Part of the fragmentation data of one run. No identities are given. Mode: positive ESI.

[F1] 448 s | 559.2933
142.9360[126]
233.1288[26]
269.1364[28]
283.2619[34]
305.1602[25]
309.2812[47]
311.2087[25]
411.3036[37]
439.3405[50]
455.3326[61]
480.4214[43]
481.4304[26]
521.3473[25]
559.2880[999]

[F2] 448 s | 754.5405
214.1565[158]
231.1961[137]
233.1718[219]
270.2212[173]
272.1990[158]
283.2614[999]
284.2664[227]
301.2181[135]
311.2933[204]
737.5026[308]
751.5661[206]
752.0752[260]
752.5811[158]
754.5346[682]

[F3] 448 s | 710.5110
177.1117[166]
221.1382[121]
254.1471[88]
283.2627[999]
284.2635[229]
309.1924[94]
311.2946[106]
380.2820[76]
402.2939[84]
693.4762[358]
694.4778[274]
695.4816[86]
708.4325[72]
710.5009[506]

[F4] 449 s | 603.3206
142.9373[68]
156.1050[43]
235.7955[47]
243.1236[44]
243.1516[60]
254.1403[60]
265.0983[57]
309.2749[60]
311.2994[54]
334.1598[47]
483.3646[107]
499.3534[71]
601.3907[58]
603.3141[999]

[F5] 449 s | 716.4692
102.0665[184]
133.0861[227]
168.1055[104]
177.0905[271]
177.1123[130]
221.1296[107]
311.2939[451]
312.2962[147]
357.2252[124]
410.9993[107]
708.9742[184]
711.4498[127]
711.9440[267]
716.4638[999]

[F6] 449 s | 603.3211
142.9394[54]
221.1346[34]
233.1712[27]
239.0855[46]
243.1168[23]
265.0999[31]
283.2630[30]
303.2409[24]
483.3644[84]
484.3719[25]
499.3554[24]
524.4485[56]
601.4274[26]
603.3144[999]

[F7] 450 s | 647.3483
133.0861[55]
141.1109[39]
142.9366[79]
146.0938[70]
255.1434[41]
282.2875[46]
283.1121[59]
283.2613[41]
287.1822[38]
337.0975[65]
527.3906[293]
528.3950[43]
642.2374[43]
647.3408[999]

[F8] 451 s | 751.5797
117.0904[53]
133.0856[55]
173.1517[82]
174.1555[51]
175.1321[58]
231.1977[99]
365.1320[115]
437.3038[61]
743.5572[117]
744.0627[58]
748.5106[63]
749.1914[59]
749.4872[107]
751.5726[999]

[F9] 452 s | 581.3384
109.1005[45]
141.1157[40]
161.0772[40]
207.1263[40]
239.9042[40]
283.2638[40]
295.1852[40]
311.2938[70]
368.2437[45]
497.4114[59]
500.2933[40]
501.3773[999]
502.3772[425]
503.3835[102]

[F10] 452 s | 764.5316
173.1523[339]
177.1109[304]
259.1523[226]
283.2624[799]
284.2626[999]
285.2686[495]
311.2920[512]
507.2782[851]
760.4810[252]
760.5653[903]
761.2636[252]
761.5707[573]
762.5594[235]
763.0200[330]

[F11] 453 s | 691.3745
142.9365[59]
195.0598[29]
217.1124[16]
221.0749[23]
239.0856[37]
283.1060[21]
287.1462[18]
309.1251[18]
571.4150[185]
572.4177[55]
591.4296[17]
612.4174[17]
686.9617[36]
691.3668[999]

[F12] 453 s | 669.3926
177.1214[52]
283.2613[547]
284.2663[200]
311.2954[43]
545.4031[151]
546.4091[97]
584.4673[70]
585.4760[46]
589.4294[999]
590.4300[314]
591.4280[78]
633.4594[71]
653.4806[79]
654.4848[121]

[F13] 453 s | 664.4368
155.0980[57]
246.1087[59]
298.1560[90]
331.2209[57]
332.8076[66]
567.4474[241]
568.4425[114]
569.4597[70]
584.4706[999]
585.4766[451]
586.4774[151]
589.4249[320]
633.4639[83]
662.4632[64]

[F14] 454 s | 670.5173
133.0856[37]
283.2623[999]
284.2654[229]
285.2736[21]
327.2790[22]
371.3201[17]
545.4008[25]
589.4258[510]
590.4291[122]
591.4320[39]
653.4798[185]
654.4830[80]
655.4961[23]
670.5078[609]

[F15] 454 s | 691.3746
195.0580[21]
239.0833[24]
265.0990[27]
309.1240[23]
571.4174[212]
572.4199[87]
573.4191[32]
589.4180[24]
590.4261[35]
611.4019[25]
612.4703[35]
681.4681[24]
689.4954[26]
691.3655[999]

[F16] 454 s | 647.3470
133.0858[42]
177.1163[58]
221.1385[45]
239.0855[51]
263.2339[47]
281.0929[45]
285.2809[48]
311.2892[47]
326.7099[47]
337.0977[45]
527.3906[140]
543.3832[59]
567.4464[61]
647.3396[999]

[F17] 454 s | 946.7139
115.0763[74]
157.1221[126]
160.1500[69]
233.1720[104]
309.2720[96]
585.1450[66]
849.6315[88]
853.5845[93]
854.5807[104]
909.5999[77]
929.6843[69]
943.5327[71]
944.6589[104]
946.7026[999]

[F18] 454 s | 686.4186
233.0670[60]
243.1190[58]
311.2916[56]
323.2585[44]
571.4180[148]
589.4279[999]
590.4313[378]
591.4325[65]
605.3936[71]
606.3975[59]
669.5212[56]
670.4980[46]
680.9747[52]
681.4718[81]

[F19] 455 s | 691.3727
133.0851[35]
210.1127[37]
239.0869[26]
243.1223[35]
265.0994[29]
287.1476[30]
457.7474[29]
571.4166[292]
572.4252[158]
611.4661[40]
672.4645[34]
680.9764[29]
689.4969[91]
691.3674[999]

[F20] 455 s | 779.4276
107.0049[47]
195.0598[35]
239.0791[31]
309.2775[58]
615.4472[31]
659.4688[337]
660.4796[138]
661.4717[33]
677.4768[81]
678.4832[104]
679.4881[73]
680.4893[68]
763.5198[39]
779.4197[999]

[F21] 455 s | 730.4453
117.0924[37]
173.1539[39]
221.1367[26]
231.2021[25]
233.1760[36]
605.4211[30]
615.4454[110]
629.4937[33]
633.4547[999]
634.4577[399]
635.4579[96]
649.4259[38]
650.4227[31]
695.4666[31]

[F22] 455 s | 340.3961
101.0600[34]
105.0340[58]
110.9733[32]
127.1137[35]
139.1142[35]
149.1325[31]
163.0742[123]
216.1761[31]
225.2164[35]
227.0282[31]
256.2575[34]
311.1877[34]
338.0996[60]
340.3924[999]

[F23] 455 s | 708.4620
185.1305[115]
188.1072[80]
190.1194[80]
283.2602[226]
365.1340[290]
389.9658[105]
612.4938[245]
628.4985[999]
629.4990[398]
630.5069[118]
633.4550[86]
693.4752[83]
694.4805[86]
701.7236[102]

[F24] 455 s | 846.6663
115.1111[404]
159.1372[404]
173.1517[797]
231.1967[586]
289.2381[525]
291.2123[323]
721.5039[999]
722.5106[424]
765.5310[475]
766.5284[384]
829.6208[626]
830.6312[363]
844.0933[797]
844.5992[505]

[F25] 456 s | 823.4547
117.0898[70]
173.1471[68]
300.2087[55]
309.2792[72]
703.4973[382]
704.4985[186]
705.4941[65]
721.5070[154]
722.5157[173]
723.5176[150]
724.5183[87]
735.3839[74]
743.5541[57]
823.4482[999]

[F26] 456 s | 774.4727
173.1366[27]
265.1687[29]
438.0983[32]
649.4315[47]
659.4766[102]
672.5105[26]
672.9735[25]
673.5228[92]
675.5290[29]
677.4800[999]
678.4831[435]
679.4862[109]
767.9321[25]
771.5060[31]

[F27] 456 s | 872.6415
137.1095[93]
165.8226[83]
309.2765[733]
310.2809[160]
311.2812[118]
365.1367[83]
442.2612[86]
735.3785[125]
855.5978[86]
856.6122[118]
868.4677[192]
869.4761[330]
870.4683[99]
872.6299[999]

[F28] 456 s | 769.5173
101.1219[82]
131.0735[82]
269.7140[79]
313.8307[73]
341.3601[73]
355.7885[94]
631.3126[76]
672.5227[859]
673.5322[372]
674.5234[88]
674.5682[73]
677.4785[999]
678.4717[113]
766.5883[146]

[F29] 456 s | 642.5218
117.0871[214]
133.0877[214]
134.0883[271]
177.1102[393]
221.1349[225]
265.1639[202]
299.2904[225]
311.2985[214]
415.2575[318]
537.4376[271]
625.4869[999]
626.4876[323]
628.4664[265]
636.9532[393]

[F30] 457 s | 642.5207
133.0859[130]
177.1113[117]
221.1367[130]
299.2924[66]
309.1903[74]
311.2950[66]
319.7650[57]
343.3179[81]
625.4871[500]
626.4916[166]
636.9529[127]
637.4479[156]
637.9522[60]
642.5146[999]

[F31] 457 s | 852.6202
173.1562[23]
174.1571[15]
232.1954[16]
311.2332[16]
339.2869[27]
340.2932[15]
419.2399[17]
441.2238[43]
442.2249[20]
485.2509[18]
760.5806[29]
848.6599[87]
849.6641[62]
852.6091[999]

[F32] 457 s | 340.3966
97.0983[51]
105.0324[30]
123.1154[27]
130.0693[25]
143.0198[27]
163.0739[134]
177.0855[29]
177.1649[27]
205.2108[32]
276.2177[29]
295.1967[27]
331.2154[35]
338.1028[38]
340.3930[999]

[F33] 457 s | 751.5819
115.1119[71]
117.0914[58]
133.0851[57]
173.1525[220]
231.1953[100]
233.1732[61]
365.1349[93]
397.2600[59]
441.2220[111]
442.2397[67]
672.5334[101]
743.0691[88]
749.5085[73]
751.5720[999]

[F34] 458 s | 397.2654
105.0690[72]
107.0692[999]
187.0266[143]
313.1662[196]
314.1684[92]
315.1634[112]
317.2994[69]
331.1795[119]
333.1723[72]
349.1867[69]
351.1812[71]
367.1997[124]
381.3482[102]
395.2754[136]

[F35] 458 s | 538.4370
133.0851[49]
146.1034[23]
162.9893[37]
177.1118[38]
283.2618[999]
284.2644[230]
415.3435[23]
437.3453[28]
471.1908[30]
473.1884[24]
521.4019[243]
522.4022[103]
535.3451[26]
538.4291[131]

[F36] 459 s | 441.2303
109.0956[18]
149.1288[21]
151.0969[19]
175.1450[24]
188.1297[44]
201.1602[18]
217.1941[31]
218.1976[20]
265.1990[18]
313.2778[18]
423.3589[46]
438.3026[18]
439.3164[74]
441.2250[999]

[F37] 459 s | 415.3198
107.0721[214]
115.1096[211]
117.0905[356]
173.1498[235]
175.1319[353]
231.1936[200]
233.1728[476]
234.1731[216]
317.3035[999]
318.3062[268]
334.3311[397]
339.2868[266]
349.2580[186]
397.2584[320]

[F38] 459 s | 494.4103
133.0852[58]
146.1057[54]
239.1451[45]
257.2250[48]
283.1730[44]
283.2627[999]
284.2644[228]
341.2791[44]
439.3141[62]
471.1934[67]
477.3700[195]
478.3906[47]
492.3520[95]
494.4052[82]

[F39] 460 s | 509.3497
109.1013[145]
111.1136[116]
133.0828[116]
151.1115[107]
177.1090[97]
193.1237[126]
217.1915[116]
283.1759[495]
283.2564[110]
427.3383[103]
493.4061[999]
494.4134[472]
495.4153[100]
507.3606[100]

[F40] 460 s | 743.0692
173.1532[530]
174.1541[174]
231.1941[216]
233.1722[230]
269.7193[324]
289.2341[169]
298.7414[204]
309.2767[795]
327.7590[164]
328.2594[176]
347.2774[195]
740.5468[551]
741.5558[340]
743.0603[999]

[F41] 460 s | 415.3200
107.0702[246]
115.1122[496]
117.0911[999]
173.1523[489]
175.1322[712]
187.0276[209]
233.1746[607]
291.2162[233]
317.3044[658]
318.3060[378]
334.3275[358]
339.2827[283]
397.2590[314]
412.3107[439]

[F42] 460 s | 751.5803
115.1132[100]
117.0905[84]
163.1123[31]
173.1533[175]
175.1318[49]
231.1925[40]
232.1993[35]
233.1738[26]
289.2390[31]
365.1345[40]
371.2364[29]
743.0552[54]
743.5578[31]
751.5734[999]

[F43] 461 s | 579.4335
107.0913[155]
117.0698[166]
117.0913[220]
132.0723[208]
133.0869[618]
169.1934[172]
359.1704[161]
529.3595[172]
570.9109[999]
571.4147[452]
571.9192[250]
573.3824[202]
574.3788[250]
577.4140[226]

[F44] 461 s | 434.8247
115.1130[362]
173.1487[654]
272.1965[327]
283.2653[902]
339.2847[822]
355.2555[265]
387.2665[274]
416.3327[371]
419.2437[999]
421.2456[362]
423.8387[566]
426.3103[539]
426.8063[469]
433.2387[265]

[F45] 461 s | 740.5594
115.1098[416]
117.0899[256]
173.1535[999]
175.1357[198]
231.1961[440]
233.1777[372]
269.7190[372]
270.2195[167]
289.2341[235]
291.2174[170]
299.2400[184]
309.2753[283]
407.3007[188]
740.5487[280]

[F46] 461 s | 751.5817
115.1116[87]
117.0908[60]
173.1529[205]
174.1570[40]
175.1323[63]
231.1923[42]
233.1732[55]
291.2152[28]
369.2581[26]
743.0634[77]
743.5668[28]
744.0493[28]
746.5334[28]
751.5718[999]

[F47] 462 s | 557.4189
133.0848[122]
177.1079[46]
223.0601[41]
299.0562[61]
371.0994[74]
372.1086[66]
373.1001[80]
548.8979[318]
549.3975[224]
549.9046[148]
551.3778[44]
554.4540[98]
555.4665[72]
557.4129[999]

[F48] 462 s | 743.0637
115.1099[166]
117.0913[195]
173.1517[410]
175.1327[90]
231.1958[225]
233.1750[90]
269.7188[133]
289.2363[102]
291.2154[93]
301.2154[88]
328.2668[110]
414.8199[80]
612.4639[72]
743.0593[999]

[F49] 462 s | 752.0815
115.1102[38]
117.0907[82]
173.1535[115]
175.1321[23]
231.1938[19]
233.1742[58]
291.2157[31]
427.2921[13]
483.3670[14]
743.0552[39]
743.5573[26]
744.5533[15]
749.4906[14]
752.0729[999]

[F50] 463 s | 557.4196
133.0833[304]
177.1102[390]
223.0619[390]
252.1620[257]
261.1468[428]
311.2912[266]
372.1032[304]
381.2053[304]
437.2830[381]
548.9008[999]
549.3975[866]
549.9055[362]
551.8893[333]
552.4034[333]

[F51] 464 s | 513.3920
133.0849[156]
298.1609[114]
384.2411[116]
397.2729[142]
481.3488[140]
493.3927[102]
504.8750[999]
505.3740[519]
505.8775[310]
506.3769[119]
507.3486[249]
507.8472[144]
510.4315[102]
511.3434[154]

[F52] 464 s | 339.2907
127.1115[128]
131.0917[157]
137.1328[116]
153.9809[110]
163.0742[151]
166.1684[139]
193.1219[145]
200.1556[151]
241.1900[122]
257.2450[122]
268.1359[110]
321.2174[122]
337.1040[999]

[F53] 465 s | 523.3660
95.0851[16]
123.1162[25]
137.1351[16]
211.0921[109]
212.0943[17]
257.2412[21]
267.1166[19]
301.1806[16]
313.2719[69]
314.2785[26]
489.3527[27]
521.2148[54]
521.3502[42]
523.3597[999]

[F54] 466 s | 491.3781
157.1251[149]
173.1481[125]
175.1331[121]
217.1908[153]
370.7331[146]
457.3708[111]
482.8629[839]
483.3612[767]
483.8629[309]
485.3356[274]
485.8367[160]
488.3568[132]
489.3565[173]
491.3708[999]

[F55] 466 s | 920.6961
247.9305[82]
250.9100[82]
321.9285[139]
341.9348[86]
433.9423[103]
451.9529[66]
453.9473[112]
545.9519[98]
563.9631[78]
565.9653[192]
677.9772[311]
678.9775[115]
789.9899[287]
920.6848[999]

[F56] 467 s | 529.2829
121.0702[60]
142.9396[90]
151.1471[55]
155.1030[76]
182.1158[67]
221.1326[53]
307.0908[53]
319.1821[53]
369.2415[55]
381.2985[58]
450.4307[79]
485.5638[53]
527.3829[55]
529.2764[999]

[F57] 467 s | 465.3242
133.0892[99]
199.1247[108]
210.1185[120]
221.1390[99]
239.1503[73]
336.1752[66]
340.2114[80]
383.3112[101]
384.3150[94]
407.3207[94]
408.3220[85]
451.3740[71]
463.3251[66]
465.3185[999]

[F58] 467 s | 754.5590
115.1108[102]
117.0894[36]
173.1526[142]
175.1343[23]
185.1305[19]
231.1965[37]
233.1733[43]
487.3267[19]
743.0626[29]
743.5576[26]
751.5724[860]
752.0742[999]
752.5761[362]
754.5529[595]

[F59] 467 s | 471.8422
121.1008[137]
173.1165[141]
225.2568[131]
254.1401[141]
340.2103[161]
351.1929[208]
460.8445[989]
461.3493[593]
461.8455[422]
463.3226[949]
463.8254[691]
469.3574[278]
469.8603[215]
471.8386[999]

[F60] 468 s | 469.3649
133.0838[106]
265.1654[115]
348.7127[106]
351.7115[111]
452.3315[164]
460.8478[962]
461.3441[418]
461.8481[147]
463.3214[999]
463.3879[115]
463.8188[274]
466.3138[209]
467.3551[197]
469.3616[328]

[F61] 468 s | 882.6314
133.0845[31]
142.9437[27]
171.0787[27]
173.1498[27]
224.1882[28]
231.1950[94]
283.2712[36]
485.2615[55]
861.6356[30]
877.6505[45]
878.6686[175]
879.6588[93]
880.6772[31]
882.6234[999]

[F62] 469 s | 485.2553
119.0898[40]
137.0932[38]
142.9384[55]
171.1024[51]
177.1146[40]
195.1262[48]
201.0877[40]
227.1246[82]
361.2685[48]
405.3581[42]
406.3857[130]
482.3661[120]
483.3702[446]
485.2506[999]

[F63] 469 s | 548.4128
93.0680[117]
117.0914[141]
177.1104[114]
467.2688[117]
471.3614[446]
539.8931[437]
540.4014[191]
540.8958[108]
542.3730[120]
542.8746[114]
545.3486[108]
545.4210[159]
546.3607[102]
548.4071[999]

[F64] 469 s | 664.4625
117.0892[94]
133.0842[105]
148.0830[70]
177.1102[100]
243.1174[102]
311.2933[999]
312.2961[224]
650.4357[105]
655.9446[102]
661.3589[224]
661.4732[108]
662.3736[92]
662.4188[124]
664.4553[762]

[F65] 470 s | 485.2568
135.1194[19]
142.9371[34]
171.1017[38]
189.1136[31]
227.1280[34]
239.2318[23]
339.2926[24]
406.3923[31]
449.3541[18]
453.3529[19]
456.2981[17]
482.3676[86]
483.3668[586]
485.2505[999]

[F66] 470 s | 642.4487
133.0834[76]
311.2937[787]
312.2936[384]
313.2963[100]
337.1014[78]
485.2498[66]
593.3254[61]
633.9299[121]
634.4329[132]
636.4125[102]
638.9595[97]
640.4496[57]
640.5007[74]
642.4415[999]

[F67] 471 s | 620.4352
133.0826[58]
144.0775[32]
177.1109[26]
311.2926[999]
312.2975[217]
313.3068[54]
347.1611[23]
611.9109[107]
612.4131[62]
612.9200[31]
614.3892[29]
614.9005[41]
617.4351[25]
620.4277[879]

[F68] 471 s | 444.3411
115.1105[738]
117.0904[643]
173.1535[986]
175.1319[999]
203.1653[103]
231.1953[136]
233.1737[791]
234.1765[130]
291.2149[355]
349.2616[310]
350.2586[120]
361.3286[323]
362.3320[248]
425.3233[147]

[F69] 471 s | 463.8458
115.1113[187]
117.0895[106]
173.1512[329]
185.1341[125]
214.1529[170]
231.1944[117]
243.1746[205]
383.3114[999]
384.3172[284]
452.8499[206]
453.3523[168]
455.3274[700]
455.8278[327]
463.8395[728]

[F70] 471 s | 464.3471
115.1109[216]
117.0888[114]
173.1530[348]
174.1556[76]
175.1316[87]
185.1348[190]
214.1554[168]
231.1954[183]
232.1985[55]
272.2045[54]
289.2378[100]
347.2798[72]
383.3126[999]
384.3136[253]

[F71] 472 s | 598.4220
133.0847[70]
141.1101[40]
233.1789[35]
311.2931[999]
312.2979[168]
313.3056[42]
471.3649[49]
589.9020[263]
590.4011[124]
590.9061[65]
592.3806[73]
592.8802[53]
593.3888[33]
598.4160[832]

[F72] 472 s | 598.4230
133.0855[63]
175.0973[48]
311.2937[999]
312.2966[104]
313.2955[54]
579.4348[33]
589.9030[229]
590.4022[106]
590.9054[45]
591.4005[34]
592.3743[41]
592.8717[33]
596.4501[34]
598.4157[929]

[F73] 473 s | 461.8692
115.1113[737]
173.1523[758]
174.1557[414]
214.1540[412]
231.1935[362]
243.1749[378]
269.7179[262]
272.1967[266]
330.2352[216]
383.3118[774]
452.8483[961]
453.3502[690]
455.3265[999]
455.8286[760]

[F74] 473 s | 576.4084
111.1157[35]
133.0848[73]
177.1120[36]
311.2926[930]
312.2988[213]
347.1699[31]
391.1908[31]
567.8871[206]
568.3903[203]
568.8915[103]
569.3986[63]
570.3624[105]
570.8672[60]
576.4025[999]

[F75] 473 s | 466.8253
115.1116[192]
173.1518[358]
185.1344[104]
214.1553[186]
231.1933[134]
243.1724[140]
301.7211[121]
384.3190[112]
455.3257[374]
455.8287[331]
463.8432[287]
464.3404[306]
464.8427[184]
466.8195[999]

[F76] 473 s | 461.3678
115.1112[425]
173.1527[723]
185.1325[153]
214.1543[269]
231.1956[202]
243.1745[317]
272.1978[197]
301.2192[148]
383.3111[294]
452.8499[734]
453.3503[468]
453.8490[173]
455.3280[999]
455.8277[564]

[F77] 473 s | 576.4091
99.0422[44]
111.0433[36]
133.0857[155]
155.0682[57]
303.1526[44]
311.2935[999]
312.2963[161]
313.2996[57]
357.3192[35]
567.8881[196]
568.3922[199]
570.3689[115]
570.8670[54]
576.4022[769]

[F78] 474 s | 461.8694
115.1102[135]
117.0900[181]
173.1524[344]
185.1328[107]
214.1538[171]
231.1930[124]
243.1752[362]
269.7195[128]
272.1986[160]
383.3128[265]
452.8484[548]
453.3494[235]
455.3259[999]
455.8267[325]

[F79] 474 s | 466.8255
115.1096[174]
173.1519[251]
214.1546[129]
231.1938[103]
243.1755[169]
272.1967[141]
455.3267[460]
455.8254[298]
456.3342[214]
456.8309[101]
463.8380[244]
464.3420[284]
464.8417[96]
466.8200[999]

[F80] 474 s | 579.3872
133.0857[85]
311.2936[999]
312.2973[219]
313.2980[71]
479.2462[45]
567.8896[226]
568.3922[121]
568.9002[97]
570.3693[155]
570.8658[104]
576.4047[355]
576.9050[385]
577.4050[247]
579.3812[490]

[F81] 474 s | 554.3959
109.1011[37]
111.0431[28]
133.0849[70]
311.2938[999]
312.2975[247]
471.3629[41]
545.8764[346]
546.3776[183]
546.8848[71]
548.3568[104]
548.8553[69]
551.3849[32]
552.4252[67]
554.3897[694]

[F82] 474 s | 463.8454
115.1114[483]
173.1523[713]
214.1540[255]
231.1941[300]
243.1746[407]
272.1951[178]
289.2340[192]
383.3130[218]
452.8478[252]
453.3492[256]
453.8564[155]
455.3280[994]
455.8270[320]
463.8399[999]

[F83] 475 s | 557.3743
153.0892[53]
267.2675[56]
311.2927[999]
312.2966[218]
545.8786[115]
546.3798[145]
547.3751[64]
548.3510[129]
548.8516[81]
549.3611[70]
554.3893[346]
554.8918[350]
555.3920[227]
557.3703[414]

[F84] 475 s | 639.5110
117.0899[272]
133.0851[999]
177.1111[775]
221.1362[207]
265.1618[231]
311.2904[160]
313.3100[211]
315.3118[153]
357.3354[214]
401.3617[133]
415.2521[272]
416.2534[190]
507.4217[150]
639.5024[836]

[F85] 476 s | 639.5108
133.0860[454]
177.1101[433]
221.1363[319]
225.2538[124]
265.1607[191]
269.2817[116]
309.1847[159]
313.3091[411]
327.1993[175]
357.3347[303]
358.3362[179]
415.2498[340]
559.4172[118]
639.5015[999]

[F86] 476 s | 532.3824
311.2936[999]
312.2966[334]
313.2964[61]
455.3514[60]
523.8627[492]
524.3644[265]
526.3392[224]
526.8396[107]
529.2766[260]
529.3491[80]
529.4074[63]
530.2808[142]
530.4110[65]
532.3759[537]

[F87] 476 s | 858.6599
113.0564[26]
117.0905[35]
131.0894[25]
133.0846[39]
155.1451[28]
177.1067[66]
221.1355[24]
247.1953[29]
265.1259[25]
281.2496[28]
841.6221[71]
842.6255[39]
843.6339[28]
858.6508[999]

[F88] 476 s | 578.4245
131.0742[40]
133.0843[77]
311.2945[982]
312.2980[279]
333.1923[53]
523.2512[49]
569.9034[215]
570.4056[257]
570.9175[45]
572.3827[78]
575.4343[45]
576.3964[102]
576.4296[70]
578.4197[999]

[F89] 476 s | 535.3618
95.0840[75]
133.0842[71]
311.2930[999]
312.2945[248]
313.2986[73]
523.8605[169]
524.3662[196]
524.8625[75]
526.3378[339]
526.8366[145]
532.3759[231]
532.8754[371]
533.3818[145]
535.3564[410]

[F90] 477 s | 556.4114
133.0845[87]
177.1147[33]
295.6855[32]
311.2929[999]
312.2971[184]
313.2968[58]
547.8943[219]
548.3913[165]
548.8993[36]
550.3708[66]
550.8710[29]
551.3631[37]
554.3944[39]
556.4051[759]

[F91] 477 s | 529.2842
142.9373[57]
157.1227[80]
195.1441[63]
215.1638[65]
233.1725[56]
239.1425[106]
311.2920[235]
312.2974[69]
361.2650[65]
405.2957[54]
405.3549[54]
450.4182[204]
523.8625[54]
529.2764[999]

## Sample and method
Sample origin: Homo sapiens
Acquired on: maXis
Material: skin swab
Title: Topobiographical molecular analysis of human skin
